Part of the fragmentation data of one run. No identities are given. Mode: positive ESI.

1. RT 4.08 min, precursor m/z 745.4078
strong (>30%): 86.097 126.020 199.108 229.155 745.408
medium (5-30%): 185.162 186.123 639.324 639.841 640.336

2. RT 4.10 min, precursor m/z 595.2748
strong (>30%): 554.245 572.255
medium (5-30%): 462.268 498.281 518.226 536.235 537.240 555.245 556.237 573.261

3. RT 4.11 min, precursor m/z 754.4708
strong (>30%): 415.219 754.471
medium (5-30%): 199.181 227.176 284.122 416.218 480.276 623.591 623.845 624.096

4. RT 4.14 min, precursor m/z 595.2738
strong (>30%): 536.234 554.246 555.250 572.255
medium (5-30%): 116.073 480.283 500.216 518.229 556.241 573.264

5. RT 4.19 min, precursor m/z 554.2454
strong (>30%): 552.229 554.247
medium (5-30%): 86.097 229.151 518.224 534.219 536.232 537.243
weak (<5%): 129.101 501.217

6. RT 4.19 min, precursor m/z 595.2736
strong (>30%): 552.229 554.246 572.256
medium (5-30%): 462.269 518.228 536.235 553.237 555.244 570.236 573.255

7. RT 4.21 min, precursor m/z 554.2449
strong (>30%): 552.228 554.246
medium (5-30%): 86.097 120.081 518.221 534.229 536.233 537.237
weak (<5%): 500.212 538.254

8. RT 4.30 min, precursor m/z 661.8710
strong (>30%): 245.112
medium (5-30%): 86.098 120.082 246.115 298.173 397.243 455.272 496.312 583.315 659.358

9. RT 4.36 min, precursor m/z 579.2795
strong (>30%): 538.250 556.261
medium (5-30%): 86.097 129.102 185.163 502.230 520.236 521.241 539.254 557.269

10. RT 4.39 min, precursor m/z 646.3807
strong (>30%): 120.080 215.137 225.164 536.240 547.384 548.387 554.244 565.411 572.252
medium (5-30%): 216.136

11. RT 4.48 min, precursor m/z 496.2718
strong (>30%): 126.022 462.266 464.283
medium (5-30%): 201.163 208.063 337.251 339.270 463.268 478.263 480.278

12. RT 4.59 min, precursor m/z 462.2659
strong (>30%): 337.250 462.264
medium (5-30%): 126.021 145.100 171.116 201.167 227.141 295.206 319.238 338.255

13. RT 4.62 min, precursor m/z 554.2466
strong (>30%): 554.247
medium (5-30%): 500.212 501.223 518.224 536.237 537.242
weak (<5%): 519.223 520.221 538.243 538.285

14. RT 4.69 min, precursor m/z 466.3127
strong (>30%): 430.295 448.307 464.288
medium (5-30%): 337.252 338.253 412.283 428.278 431.295 446.288 449.309

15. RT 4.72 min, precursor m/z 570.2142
strong (>30%): 355.268 516.187 570.216
medium (5-30%): 337.251 356.264 373.273 391.289 534.197 552.215 554.242

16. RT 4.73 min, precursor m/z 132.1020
strong (>30%): 86.097 132.104
medium (5-30%): 84.048

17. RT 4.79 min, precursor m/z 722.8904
strong (>30%): 573.318 722.891
medium (5-30%): 86.098 129.103 141.101 169.099 187.072 300.151 375.224 573.810

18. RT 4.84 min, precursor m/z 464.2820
strong (>30%): 464.276
medium (5-30%): 90.053 126.020 135.118 161.131 208.062 239.183 384.221 395.181 444.313

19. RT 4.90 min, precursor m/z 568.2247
strong (>30%): 411.220 429.233 527.198 545.207
medium (5-30%): 393.214 447.240 448.240 465.247 528.202 546.209

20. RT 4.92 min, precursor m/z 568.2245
strong (>30%): 527.198 545.210
medium (5-30%): 355.268 393.205 411.222 429.229 447.239 528.210 546.213 566.246

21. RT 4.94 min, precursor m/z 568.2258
strong (>30%): 527.202 545.210
medium (5-30%): 86.097 393.203 411.219 412.215 429.229 447.241 465.261 546.218

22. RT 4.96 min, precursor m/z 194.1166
strong (>30%): 194.116
medium (5-30%): 120.083 135.041 137.135 146.091 148.990 154.026 162.968 181.113

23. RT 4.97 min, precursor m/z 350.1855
strong (>30%): 130.049 350.183
medium (5-30%): 162.022 234.142 245.057 277.224 295.233 313.177 321.242 326.093

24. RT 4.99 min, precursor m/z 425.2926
strong (>30%): 353.247 371.257
medium (5-30%): 84.084 199.145 211.150 259.156 354.253 372.260 389.234 389.266

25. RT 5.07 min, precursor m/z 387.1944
strong (>30%): 208.169 294.153 387.195
medium (5-30%): 145.063 179.050 209.152 241.195 266.161 312.157 369.187

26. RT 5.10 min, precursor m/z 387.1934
strong (>30%): 208.168 266.160 294.152 387.190
medium (5-30%): 145.065 151.112 183.117 226.182 369.176 372.258

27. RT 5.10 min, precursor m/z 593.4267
strong (>30%): 593.427
medium (5-30%): 86.098 343.164 344.170 345.176 467.231 468.243 590.577 590.815 591.321

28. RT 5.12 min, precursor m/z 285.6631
strong (>30%): 206.115 224.125 233.131 251.139 260.143 263.154 272.155
medium (5-30%): 215.125 242.126 261.154

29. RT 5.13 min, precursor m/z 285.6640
strong (>30%): 215.119 224.125 233.129 242.134 251.139 260.146 263.149 272.156
medium (5-30%): 196.095 273.157

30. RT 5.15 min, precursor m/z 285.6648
strong (>30%): 224.123 233.131 242.135 251.139 260.145 272.155
medium (5-30%): 215.051 215.121 232.120 263.156

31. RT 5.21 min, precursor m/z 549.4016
strong (>30%): 549.397
medium (5-30%): 86.099 129.103 140.069 175.114 408.193 445.204 446.209 463.217 518.319

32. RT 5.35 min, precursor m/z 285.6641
strong (>30%): 215.119 224.124 233.128 263.148 272.156
medium (5-30%): 161.129 203.101 225.125 260.146 274.160

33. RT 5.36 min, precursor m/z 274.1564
strong (>30%): 137.131 149.130 163.145 214.122 215.120 224.130 233.131 260.151 263.150 272.163

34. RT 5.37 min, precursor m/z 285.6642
strong (>30%): 215.118 224.125 233.126 272.156
medium (5-30%): 81.072 242.137 251.149 254.141 260.144 263.150

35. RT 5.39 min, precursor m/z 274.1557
strong (>30%): 215.122 224.123 233.128 242.138 272.154
medium (5-30%): 195.135 196.095 234.135 256.164 263.149

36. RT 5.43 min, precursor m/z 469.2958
strong (>30%): 437.272 446.278 446.782 447.242
medium (5-30%): 355.262 429.231 431.277 448.244 457.786 458.293

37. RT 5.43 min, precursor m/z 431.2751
strong (>30%): 429.259 431.273
medium (5-30%): 317.188 333.181 336.237 355.259 429.323
weak (<5%): 104.091 197.131 215.114

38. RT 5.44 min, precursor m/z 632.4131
strong (>30%): 632.412
medium (5-30%): 159.119 355.263 411.221 429.233 447.244 448.239 465.254 614.402
weak (<5%): 356.266

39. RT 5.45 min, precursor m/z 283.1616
strong (>30%): 224.125 233.130
medium (5-30%): 191.108 206.114 215.123 242.133 260.145 263.148 272.156 274.154

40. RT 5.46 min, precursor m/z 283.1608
strong (>30%): 215.121 224.124 233.129 272.157 274.159
medium (5-30%): 165.093 200.116 242.134 260.140 263.150

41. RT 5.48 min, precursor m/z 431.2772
strong (>30%): 429.257 431.274
medium (5-30%): 373.271
weak (<5%): 174.178 186.059 213.157 360.273 414.306 418.267 428.796

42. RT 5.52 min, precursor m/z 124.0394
strong (>30%): 124.038
medium (5-30%): 123.057 123.085 124.013 124.088

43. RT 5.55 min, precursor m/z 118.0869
strong (>30%): 118.087
weak (<5%): 116.986

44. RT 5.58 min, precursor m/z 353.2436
strong (>30%): 353.243
medium (5-30%): 83.087 97.069 157.099 183.117 252.185 261.168 287.199 337.264 351.217

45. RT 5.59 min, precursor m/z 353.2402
strong (>30%): 83.088 131.087 135.122 211.148 213.160 228.165 291.134 317.227 324.780 333.135

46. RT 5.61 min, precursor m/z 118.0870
strong (>30%): 118.086
medium (5-30%): 91.053 114.981

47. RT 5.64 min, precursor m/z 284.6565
strong (>30%): 223.117 232.123 241.134 253.136 271.146
medium (5-30%): 191.105 205.106 214.111 250.130 262.143

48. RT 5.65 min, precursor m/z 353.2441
strong (>30%): 105.074 353.248
medium (5-30%): 126.024 175.148 195.141 283.128 299.168 311.109 331.170 351.214

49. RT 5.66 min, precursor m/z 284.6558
strong (>30%): 205.104 214.115 223.117 232.123 241.129 250.133 253.140 259.135 262.143 271.144

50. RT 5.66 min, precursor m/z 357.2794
strong (>30%): 135.115 147.111 167.103 232.197 257.220 275.113 279.112 339.263 339.292 355.258

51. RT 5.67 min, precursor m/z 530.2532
strong (>30%): 145.062 530.254
medium (5-30%): 222.184 308.167 383.198 401.210 437.208 455.223 463.232 512.236

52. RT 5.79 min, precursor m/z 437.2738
strong (>30%): 355.265 409.181 427.194
medium (5-30%): 133.102 356.270 373.270 391.228 400.231 410.174 437.280

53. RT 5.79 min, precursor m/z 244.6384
strong (>30%): 224.126 233.130 242.136
medium (5-30%): 170.078 196.093 206.114 215.117 243.136
weak (<5%): 107.088 177.082

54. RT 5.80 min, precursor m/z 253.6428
strong (>30%): 224.126 233.130 242.139
medium (5-30%): 185.788 186.135 199.156 232.109 242.824 243.141 251.143

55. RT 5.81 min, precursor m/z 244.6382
strong (>30%): 224.124 233.130 242.135
medium (5-30%): 79.057 81.074 159.116 170.076 206.116 215.122
weak (<5%): 203.062

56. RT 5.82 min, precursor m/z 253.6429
strong (>30%): 242.136
medium (5-30%): 111.077 128.063 158.066 224.121 233.131 235.114 243.137 244.122 245.137

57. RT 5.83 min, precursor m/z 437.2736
strong (>30%): 355.264 356.265
medium (5-30%): 227.179 331.123 408.172 409.183 410.186 410.257 411.209 427.195

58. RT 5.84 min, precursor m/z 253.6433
strong (>30%): 233.135 242.134
medium (5-30%): 97.970 133.091 134.970 149.137 199.147 234.799 245.129 251.144

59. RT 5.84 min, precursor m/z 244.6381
strong (>30%): 224.123 233.130 242.135
medium (5-30%): 107.086 145.099 177.083 196.093
weak (<5%): 215.117 225.122 243.134

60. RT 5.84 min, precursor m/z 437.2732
strong (>30%): 355.261
medium (5-30%): 259.173 337.253 356.263 391.140 407.171 409.182 427.196 428.199 429.228

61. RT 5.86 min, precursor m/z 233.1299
strong (>30%): 184.098 224.127 233.129
medium (5-30%): 95.064 95.087 146.113 162.060 183.122 202.886 215.117

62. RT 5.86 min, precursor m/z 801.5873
strong (>30%): 355.261 373.273
medium (5-30%): 213.162 337.252 356.267 357.272 374.274 391.285 392.283
weak (<5%): 199.149

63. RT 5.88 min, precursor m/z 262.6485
strong (>30%): 224.125 233.129 242.135
medium (5-30%): 176.080 183.121 215.119 251.138 261.114
weak (<5%): 81.070 121.099

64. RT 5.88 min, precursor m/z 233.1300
strong (>30%): 224.125 233.129
medium (5-30%): 81.074 107.084 111.108 156.068 185.131 191.108 211.120 215.120

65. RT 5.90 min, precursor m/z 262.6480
strong (>30%): 224.126 233.132 242.135
medium (5-30%): 78.041 169.068 187.150 191.099 215.118 233.085 245.144

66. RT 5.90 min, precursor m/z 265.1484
strong (>30%): 224.124 233.130 242.134
medium (5-30%): 183.089 206.114 215.121 251.139 254.145
weak (<5%): 245.103 245.138

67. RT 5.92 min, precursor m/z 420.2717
strong (>30%): 161.134 357.278 411.221
medium (5-30%): 147.116 163.147 197.083 275.202 358.279 359.291 394.207

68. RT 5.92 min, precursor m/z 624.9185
strong (>30%): 355.263 356.271 357.278 428.273 431.248 437.278 447.246 465.256 466.259
medium (5-30%): 413.230

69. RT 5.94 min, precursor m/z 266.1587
strong (>30%): 224.127 233.132 242.132 251.134
medium (5-30%): 79.056 97.067 137.062 156.065 215.115 234.128

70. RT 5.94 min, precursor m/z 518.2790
strong (>30%): 413.236 431.247 449.257 467.267 495.262
medium (5-30%): 395.224 432.252 450.256 468.272 496.266

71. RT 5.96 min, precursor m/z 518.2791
strong (>30%): 413.236 431.248 449.254 467.268 495.264
medium (5-30%): 395.229 414.237 432.250 468.275 496.268

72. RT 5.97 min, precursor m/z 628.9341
strong (>30%): 357.280 449.255
medium (5-30%): 201.164 358.283 397.312 413.240 431.244 432.248 450.266 627.345

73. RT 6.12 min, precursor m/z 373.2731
strong (>30%): 159.119 335.238 353.247 355.258 356.269 357.275 371.253 373.271
medium (5-30%): 145.099 371.212

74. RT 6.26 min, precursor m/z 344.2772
strong (>30%): 85.031 344.275
medium (5-30%): 105.035 116.070 173.096 202.115 282.133 285.209 342.259 342.306

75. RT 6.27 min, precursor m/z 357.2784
strong (>30%): 357.276
medium (5-30%): 81.072 135.117 149.131 161.131 163.147 195.136 337.259 339.273 355.265

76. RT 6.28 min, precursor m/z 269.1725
strong (>30%): 269.171
medium (5-30%): 84.081 108.092 133.102 173.115 177.006 215.181 234.080 249.015 265.057

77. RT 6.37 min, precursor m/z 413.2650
strong (>30%): 413.266
medium (5-30%): 319.194 337.202 339.212 357.281 411.249
weak (<5%): 219.022 222.099 223.150 335.230

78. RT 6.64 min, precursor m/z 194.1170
strong (>30%): 194.115
medium (5-30%): 79.053 95.054 113.116 135.045 146.167 151.006 165.035 166.017 176.093

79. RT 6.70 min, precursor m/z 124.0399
strong (>30%): 124.041
medium (5-30%): 84.963 102.033 119.002

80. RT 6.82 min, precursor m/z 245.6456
strong (>30%): 95.082 136.033 153.133 162.065 170.080 216.134 225.118 225.138 237.145 243.138

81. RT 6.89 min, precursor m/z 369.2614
strong (>30%): 367.246 369.261
medium (5-30%): 321.175
weak (<5%): 123.113

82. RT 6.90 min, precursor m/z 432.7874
strong (>30%): 357.280 412.270 413.238 421.279 431.246
medium (5-30%): 395.221 403.274 412.775 415.217 421.777

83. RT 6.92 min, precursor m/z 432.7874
strong (>30%): 119.089 357.280 395.220 412.279 413.228 421.284 431.241
medium (5-30%): 133.104 403.259 403.489

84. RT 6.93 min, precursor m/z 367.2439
strong (>30%): 367.244
medium (5-30%): 330.273 357.724 365.131 365.225
weak (<5%): 187.149 190.987 301.168 307.691 323.165

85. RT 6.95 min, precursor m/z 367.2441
strong (>30%): 367.244
medium (5-30%): 183.078 253.101 307.161 321.117 329.267 343.214 361.234 365.235 365.268

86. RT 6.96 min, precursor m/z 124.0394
strong (>30%): 124.038
medium (5-30%): 124.089
weak (<5%): 123.024 123.090

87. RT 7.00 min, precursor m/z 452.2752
strong (>30%): 311.256 452.273
medium (5-30%): 147.119 280.259 357.275 391.219 401.299 434.275 435.270 445.033

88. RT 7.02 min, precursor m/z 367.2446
strong (>30%): 367.242
medium (5-30%): 191.176 231.059 337.205 340.120 363.339 365.225
weak (<5%): 97.103 348.151 349.287

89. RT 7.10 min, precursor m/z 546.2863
strong (>30%): 361.271
medium (5-30%): 86.098 119.087 161.098 184.072 203.175 241.156 362.278 363.280 544.260

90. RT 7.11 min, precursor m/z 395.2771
strong (>30%): 393.262 395.274
weak (<5%): 149.015 149.132 175.116 197.088 225.056 282.236 365.138 375.274

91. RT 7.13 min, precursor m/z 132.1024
strong (>30%): 86.098 132.103
medium (5-30%): 87.100
weak (<5%): 98.019

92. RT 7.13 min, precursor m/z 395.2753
strong (>30%): 393.263 395.272
medium (5-30%): 109.104 136.011 204.146 259.120 290.070 328.157
weak (<5%): 110.075 161.127

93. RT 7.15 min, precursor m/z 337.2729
strong (>30%): 337.272
medium (5-30%): 81.073 95.089 137.136 203.178 223.168 247.301 261.175 289.159 332.102

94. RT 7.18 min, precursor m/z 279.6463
strong (>30%): 125.001 184.073 240.098
medium (5-30%): 86.097 104.108 136.933 154.940 167.039 198.965 241.101

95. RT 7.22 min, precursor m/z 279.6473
strong (>30%): 184.071 240.099
medium (5-30%): 86.094 104.108 118.920 124.998 131.001 149.014 167.043 241.100

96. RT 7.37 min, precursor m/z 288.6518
strong (>30%): 86.099 104.107 184.074 216.974 228.980 240.099 253.101 256.007
medium (5-30%): 180.959 287.131

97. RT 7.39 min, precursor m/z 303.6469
strong (>30%): 124.998 154.939 210.975 212.238 284.291
medium (5-30%): 109.099 112.997 149.012 216.984 273.015

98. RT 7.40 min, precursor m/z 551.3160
strong (>30%): 104.107 363.292 364.290 551.312
medium (5-30%): 86.100 184.073 497.202 548.270 548.355 549.277

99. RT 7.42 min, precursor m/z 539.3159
strong (>30%): 104.108 184.073 483.248
medium (5-30%): 86.098 125.001 146.981 337.272 484.255 526.333 539.314

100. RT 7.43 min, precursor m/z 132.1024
strong (>30%): 86.098 132.102
medium (5-30%): 113.965

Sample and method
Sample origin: Mus musculus
MS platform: maXis
Preparation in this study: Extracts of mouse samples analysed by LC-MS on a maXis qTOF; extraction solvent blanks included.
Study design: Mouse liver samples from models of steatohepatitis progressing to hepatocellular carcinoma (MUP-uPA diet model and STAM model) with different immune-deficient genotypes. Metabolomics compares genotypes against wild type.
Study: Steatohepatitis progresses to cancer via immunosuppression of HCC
